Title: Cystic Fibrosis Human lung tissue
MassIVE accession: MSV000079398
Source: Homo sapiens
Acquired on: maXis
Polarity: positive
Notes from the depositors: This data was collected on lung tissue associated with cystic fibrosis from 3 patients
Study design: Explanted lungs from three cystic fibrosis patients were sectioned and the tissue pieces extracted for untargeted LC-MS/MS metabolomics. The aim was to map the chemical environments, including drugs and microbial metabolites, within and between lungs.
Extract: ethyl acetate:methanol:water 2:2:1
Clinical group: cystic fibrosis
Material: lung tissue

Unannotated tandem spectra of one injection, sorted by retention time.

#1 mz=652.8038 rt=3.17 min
strong (>30%): 652.804 129.102
medium (5-30%): 226.120 544.210 258.146 276.156 131.087 415.166 344.126 389.239 284.128 332.123 244.130 230.116 373.169
weak (<5%): 447.157 379.160 585.260 209.096 227.126 147.113 157.096 213.083 313.154 201.086 337.155 545.201 130.086 484.194 416.172 240.135 469.256 355.167 277.152

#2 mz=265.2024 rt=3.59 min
strong (>30%): 265.202 244.179
medium (5-30%): 235.175 198.155 205.162 256.197 245.180 206.170
weak (<5%): 207.159 145.100 214.170

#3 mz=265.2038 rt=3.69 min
strong (>30%): 265.204 244.180
medium (5-30%): 198.156 235.173
weak (<5%): 207.161 206.171 256.198 245.181 188.071 214.167 100.074 126.091 205.165 213.162 159.091 161.131 215.176 105.071 112.112 201.100 205.096 133.100 145.102 146.060 130.065 199.155 110.097 159.114 107.084 119.086 135.117

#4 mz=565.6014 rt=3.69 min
strong (>30%): 565.602 129.102
medium (5-30%): 240.132 409.208 244.127 226.119 215.140 262.139 213.086 344.130 209.089
weak (<5%): 231.150 201.090 185.092 537.314 130.086 415.173 102.053 247.078 104.053 250.121 110.096 450.194 559.931 456.199 332.125 263.104 387.171 373.174 258.150 502.230 147.109 399.182 217.078 243.132 427.201

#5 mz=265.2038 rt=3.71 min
strong (>30%): 265.203 244.180
medium (5-30%): 235.175 198.155
weak (<5%): 201.102 206.170 188.069 159.091 207.160 256.197 146.059 205.096 247.107 245.182 214.167 105.070 130.064 132.081 126.089 119.085 144.082 205.166 215.181 160.094 170.060 199.154 112.111 100.075 229.097 176.143 213.161 110.097 253.195

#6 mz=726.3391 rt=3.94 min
strong (>30%): 726.340 129.101
medium (5-30%): 240.133 226.117 244.129 294.181 545.200 544.204 355.165 657.279 405.207 415.163 344.123
weak (<5%): 166.087 241.136 423.225 227.121 130.103 337.151 567.234 314.155 333.132 658.281 258.142 215.134 130.084 213.087 295.180 416.167 585.247 604.300 243.139 516.208

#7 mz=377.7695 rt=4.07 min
strong (>30%): 375.763 375.262 158.117
medium (5-30%): 376.264 116.107 115.076 116.072 296.213 98.097 159.120
weak (<5%): 127.076 113.061 186.148 296.715 337.232 300.214 114.091 117.110

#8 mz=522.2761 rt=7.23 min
strong (>30%): 184.072 520.341
medium (5-30%): 337.266 185.074 124.999

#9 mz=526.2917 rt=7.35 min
strong (>30%): 337.273
medium (5-30%): 338.274 385.271 524.274 195.004 481.228 176.985
weak (<5%): 173.021 386.282 473.264 247.052 133.097

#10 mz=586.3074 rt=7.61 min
strong (>30%): 518.320
medium (5-30%): 459.248 519.321 146.981 460.248 104.106 520.329 437.200 586.309 313.273
weak (<5%): 176.990

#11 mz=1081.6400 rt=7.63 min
strong (>30%): 518.319 519.324
medium (5-30%): 1081.642 1013.652 1014.655 459.242 104.107 520.330 932.517
weak (<5%): 1015.689 460.245

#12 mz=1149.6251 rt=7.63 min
strong (>30%): 518.320 459.245 519.319 1149.631
medium (5-30%): 104.106 1013.636 460.249 1014.656 520.326

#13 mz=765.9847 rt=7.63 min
strong (>30%): 518.319 459.247 519.322
medium (5-30%): 104.107 460.250 763.460 496.344 516.303 520.328 763.504
weak (<5%): 184.071

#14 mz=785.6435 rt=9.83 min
strong (>30%): 184.072
medium (5-30%): 579.557
weak (<5%): 429.301

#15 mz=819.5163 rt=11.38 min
strong (>30%): 184.071 337.271 361.271 385.275
medium (5-30%): 816.692 817.493 185.076 186.075 816.653 815.687 338.277 816.489 362.278 817.662 203.180 363.287 633.578 311.261 119.084

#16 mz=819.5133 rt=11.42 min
strong (>30%): 817.495 184.073 361.271 337.270 481.235
medium (5-30%): 457.227 815.685 338.277 819.504 362.273 383.258 120.966 816.637 816.684 185.074 458.235 359.256 360.257 817.630 121.100 186.078 176.992 482.235 194.999 339.284 384.248 507.242 463.229 340.283
weak (<5%): 157.102 203.174 133.099 385.265 287.235

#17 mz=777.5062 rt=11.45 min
strong (>30%): 184.074 371.314 149.022
medium (5-30%): 337.271 129.056 372.313 185.073 391.281 361.270 774.622 775.633 241.179 167.033 147.063 338.277 775.531 774.538 413.261 130.060 777.513 259.184 150.023
weak (<5%): 759.479 111.048

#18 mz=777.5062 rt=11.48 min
strong (>30%): 184.073
medium (5-30%): 774.635 337.271 371.313 339.282 149.023 185.077 361.268 775.646 124.999
weak (<5%): 338.275 167.036 340.291 362.283 774.498 287.234 129.054 299.254 391.279

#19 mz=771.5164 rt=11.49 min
strong (>30%): 337.273 184.073
medium (5-30%): 338.275 768.494 767.486 146.981
weak (<5%): 263.231 723.540 194.999 111.080 335.259 312.256 119.084 107.084 311.256 433.234 589.472 120.964 299.257 313.271 768.595 109.099 363.297 339.277 431.218 432.219 359.258 771.519 769.494

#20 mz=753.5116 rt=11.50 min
strong (>30%): 184.073
medium (5-30%): 337.270 751.563 750.567
weak (<5%): 338.282 299.254 185.077 125.003 749.602

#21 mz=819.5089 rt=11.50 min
strong (>30%): 817.498 184.073 819.510
medium (5-30%): 459.246 479.215 816.483 337.274 816.688 457.227 815.476 439.216 185.074 361.275 815.680 481.234 195.002 461.203 460.246 363.288 311.250 338.277 339.286 482.247 462.219 463.223 483.241 480.220 340.290 458.224 146.982 124.997 385.280 176.993 383.248 341.296 120.969

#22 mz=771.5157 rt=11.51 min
strong (>30%): 337.272 184.072
medium (5-30%): 338.274 339.284 335.256 311.252 146.983
weak (<5%): 768.496 175.148 458.231 245.230 767.477 149.126 109.104 723.563 433.239 771.521 599.504 299.257 724.545 591.430 263.237 314.281 736.487 340.286 589.474 431.212

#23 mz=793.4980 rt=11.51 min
strong (>30%): 337.272 793.495 338.275 457.233 339.282 184.073
medium (5-30%): 458.235 195.001 335.256 789.620 359.255 120.967 340.286 336.263 439.218 360.255 459.244 790.624
weak (<5%): 341.291 377.267 455.210 791.470 791.604 161.131 109.100 179.146 146.976 264.239 185.077 245.219 149.133 135.118 357.240 483.243 186.079 311.255

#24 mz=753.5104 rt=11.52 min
strong (>30%): 184.073
medium (5-30%): 337.274 125.002 185.075 750.562 325.271
weak (<5%): 338.276 311.257 186.076 751.556 312.263

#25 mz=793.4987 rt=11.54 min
strong (>30%): 337.273 793.496 457.232 338.276 184.073
medium (5-30%): 339.282 335.256 340.290 359.253 195.002 458.236 120.966 459.249 439.225 336.258 185.077 790.620 789.616 313.269 456.220 186.074
weak (<5%): 341.291 363.290 736.497 455.217 161.134 107.085 377.266 189.165 385.276 311.260 133.100 791.471 312.261 605.546 121.100

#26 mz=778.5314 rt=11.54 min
strong (>30%): 184.073
medium (5-30%): 778.543 146.982 775.635 185.076 774.508 186.071
weak (<5%): 125.000 339.287 775.523 774.590 776.648 313.266

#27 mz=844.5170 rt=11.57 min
strong (>30%): 844.519 339.288 507.247 184.074 407.254 340.291 505.230 385.274 337.275 338.275 386.275
medium (5-30%): 459.243 506.228 387.283 841.503 457.224 120.966 341.292 483.237 508.258 409.272 195.002 460.253 388.289 840.486 841.712 117.073 389.293 481.241 363.284 359.256 361.262 131.086 841.673 408.256 842.499

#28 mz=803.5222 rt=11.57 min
strong (>30%): 184.073
medium (5-30%): 339.288 337.271 800.647 801.675 325.272 125.001 803.526 361.275 801.528 185.075 800.556 326.274 800.508
weak (<5%): 338.273 387.279 120.969 359.256 385.265 783.575

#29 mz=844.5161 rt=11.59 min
strong (>30%): 339.287 844.512 505.232 385.274 340.291 386.276
medium (5-30%): 341.295 184.073 407.254 120.965 506.230 387.283 459.242 841.496 337.269 457.230 507.246 508.246 125.000 487.221 361.276 265.256 408.258 383.252 176.990 195.001 427.269 342.290 119.086 462.202 461.189 185.075 489.230 229.138 842.500 388.283

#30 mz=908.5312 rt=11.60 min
strong (>30%): 283.017 908.534
medium (5-30%): 626.517 627.522 339.288 184.074 625.524 203.050 647.499 628.528 284.020 839.462 635.532 648.512 340.294 341.301 463.212

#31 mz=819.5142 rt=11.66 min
strong (>30%): 339.288 819.515 340.292 361.272 362.276 184.073
medium (5-30%): 481.230 341.293 459.246 383.255 120.966 363.280 195.003 482.233 203.178 185.076 384.261 816.486 816.690 815.682 129.055 817.492
weak (<5%): 337.273 364.287 338.276 186.079 269.225 385.272 460.244 135.119 171.117 342.295 437.206 121.100 248.251 388.288

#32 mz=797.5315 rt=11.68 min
strong (>30%): 339.289 184.073 361.275 340.291
medium (5-30%): 794.505 362.274 795.519 195.000 793.494 121.098 363.287 617.461 361.326 129.056 265.249 123.117
weak (<5%): 124.998 196.008 433.230 133.101 481.226 434.224 313.274 341.294 146.979 203.181 177.163 147.113 269.225 611.501

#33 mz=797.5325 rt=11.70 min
strong (>30%): 339.289 184.073 361.272
medium (5-30%): 340.292 362.277 794.506 795.509 793.499 313.274 109.101 194.999 341.290 599.506 93.066 185.076
weak (<5%): 203.179 481.229 265.250 337.270 794.607 617.460 146.981 457.234 95.084 147.116 780.573 191.179 625.502 185.131 135.115 794.711 363.284 124.999

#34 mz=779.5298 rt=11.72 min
strong (>30%): 184.074
medium (5-30%): 185.077 339.287 125.000
weak (<5%): 361.274 776.575 777.585

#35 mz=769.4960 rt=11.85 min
strong (>30%): 339.287 337.272 184.072 769.498
medium (5-30%): 433.231 313.274 311.255 338.274 95.087 314.272 340.290 431.222 459.244 263.236 737.511 457.229 195.001 363.284 123.117 107.087 413.213
weak (<5%): 767.554 341.309 434.235

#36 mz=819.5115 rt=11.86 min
strong (>30%): 817.493 184.073 461.203 463.219 339.288 363.287 819.509
medium (5-30%): 364.290 365.303 337.273 481.231 185.076 815.685 459.250 462.207 816.700 464.224 366.302 340.295 313.275 479.214 482.233 362.278 361.273 314.275 816.485 433.230 338.276 388.291 198.973 125.001 360.260 186.076 817.702
weak (<5%): 195.001 341.297

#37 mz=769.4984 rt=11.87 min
strong (>30%): 337.272 339.288 184.073
medium (5-30%): 769.495 766.559 338.274 198.972 766.464 599.508 313.274 713.492 340.292 765.444 767.507 120.967 434.240 363.294 457.233 247.240 431.216

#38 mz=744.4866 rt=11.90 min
strong (>30%): 195.002 744.487 184.074
medium (5-30%): 551.490 549.486 550.488 339.288 238.222 185.077 163.146 552.498 237.226 313.279
weak (<5%): 219.208 337.275

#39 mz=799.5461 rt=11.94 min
strong (>30%): 184.073
medium (5-30%): 339.287 795.513 796.513 457.236 459.240 625.525 185.076 125.001 460.257 363.287 797.518 626.504 337.271 120.087 361.270 146.983 196.003 364.285
weak (<5%): 340.296 195.004 149.132 617.456 176.992

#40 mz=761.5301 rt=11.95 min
strong (>30%): 575.502 184.073
medium (5-30%): 576.507 313.272 339.286 311.258 711.503 337.269 121.100 325.274 198.973 758.555 759.575 265.248 109.101 163.151
weak (<5%): 237.220 139.111 97.102 95.084 573.489 247.240 186.078 312.251 135.117 327.282
